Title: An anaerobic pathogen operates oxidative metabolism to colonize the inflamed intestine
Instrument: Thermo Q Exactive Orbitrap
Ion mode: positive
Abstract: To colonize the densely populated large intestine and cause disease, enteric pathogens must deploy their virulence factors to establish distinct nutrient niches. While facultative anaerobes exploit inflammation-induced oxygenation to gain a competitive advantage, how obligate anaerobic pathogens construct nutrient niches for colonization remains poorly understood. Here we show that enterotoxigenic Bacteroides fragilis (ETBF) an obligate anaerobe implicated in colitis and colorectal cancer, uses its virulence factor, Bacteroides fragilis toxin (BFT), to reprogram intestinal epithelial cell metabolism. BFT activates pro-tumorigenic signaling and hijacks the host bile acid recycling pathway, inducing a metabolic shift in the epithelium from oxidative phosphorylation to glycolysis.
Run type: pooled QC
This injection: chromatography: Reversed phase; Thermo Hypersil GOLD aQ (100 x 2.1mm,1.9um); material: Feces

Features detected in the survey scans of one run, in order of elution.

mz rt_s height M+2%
180.1020 340 6.0e5 -
241.1183 340 5.7e5 -
292.1293 340 5.5e5 -
376.1713 340 5.4e5 -
447.2242 340 4.7e5 -
89.5071 342 4.5e5 -
300.1555 342 4.3e5 -
336.2281 342 4.2e5 -
81.5211 342 3.8e5 -
531.3502 342 3.4e5 -
80.0498 342 3.4e5 -
378.1296 343 9.3e5 -
323.1602 343 7.1e5 -
236.6785 343 6.0e5 -
457.1816 343 4.5e5 -
181.0497 345 1.8e6 -
198.0763 345 1.2e6 -
203.0316 345 6.6e5 -
336.7059 345 3.7e5 -
332.1815 345 3.4e5 -
130.1592 346 2.3e6 -
401.2032 346 4.3e5 -
410.1560 348 4.9e5 -
359.2288 348 4.8e5 -
530.2459 348 3.4e5 -
406.2339 349 3.6e5 -
247.1079 351 1.4e6 -
529.3036 351 6.9e5 -
383.1924 351 3.8e5 -
263.1027 353 6.7e5 -
353.1706 353 3.5e5 -
348.1950 353 3.1e5 -
448.2192 354 1.6e6 -
288.1442 354 4.3e5 -
342.1995 354 3.5e5 -
118.0862 355 1.9e6 -
222.0763 355 1.0e6 -
147.0442 355 7.9e5 -
570.3251 355 7.3e5 -
310.1395 355 3.4e5 -
391.1954 359 1.0e6 -
357.1806 359 3.9e5 -
513.2493 359 3.7e5 -
467.2503 360 1.2e6 -
504.7355 360 1.1e6 -
586.2895 360 1.0e6 -
423.2589 360 7.2e5 -
359.2291 360 5.3e5 -
353.1708 360 3.5e5 -
346.1969 360 3.2e5 -
295.1655 362 1.7e6 -
215.0818 362 1.6e6 -
396.1404 362 8.9e5 -
360.2130 362 8.2e5 -
287.1392 362 4.1e5 -
382.2449 363 3.7e5 -
330.1661 363 3.1e5 -
217.0974 365 1.7e6 -
430.1645 365 3.1e5 -
383.1813 366 7.1e5 -
455.2135 366 6.6e5 -
392.1816 366 3.4e5 -
238.0711 368 4.0e5 -
344.2279 369 9.2e5 -
345.2134 369 5.5e5 -
347.1238 369 4.4e5 -
172.0969 369 4.1e5 -
344.1817 369 3.5e5 -
578.2800 369 3.1e5 -
483.2449 371 8.8e5 -
556.2976 371 8.6e5 6
349.1504 371 8.6e5 -
517.3021 371 4.1e5 -
256.1907 371 3.8e5 -
346.1972 372 5.1e5 -
427.7059 372 4.8e5 -
300.1555 372 3.7e5 -
307.0924 372 3.6e5 -
588.1617 372 3.1e5 -
433.1342 374 2.5e6 -
263.1027 374 9.6e5 -
318.2024 374 6.4e5 -
288.1918 374 5.8e5 -
381.1844 374 5.1e5 -
458.2649 374 4.2e5 -
572.3115 375 6.8e5 -
261.1446 375 4.6e5 -
265.1547 377 2.7e6 -
393.1516 377 1.8e6 -
303.1340 377 4.6e5 -
455.2137 377 3.3e5 -
359.2289 379 1.4e6 -
444.2813 379 3.4e5 -
403.7058 379 3.1e5 -
289.1393 380 1.4e6 -
474.2598 380 1.0e6 -
362.2172 380 9.6e5 -
377.1453 380 6.1e5 -
189.1486 380 5.7e5 -
403.2550 380 4.1e5 -
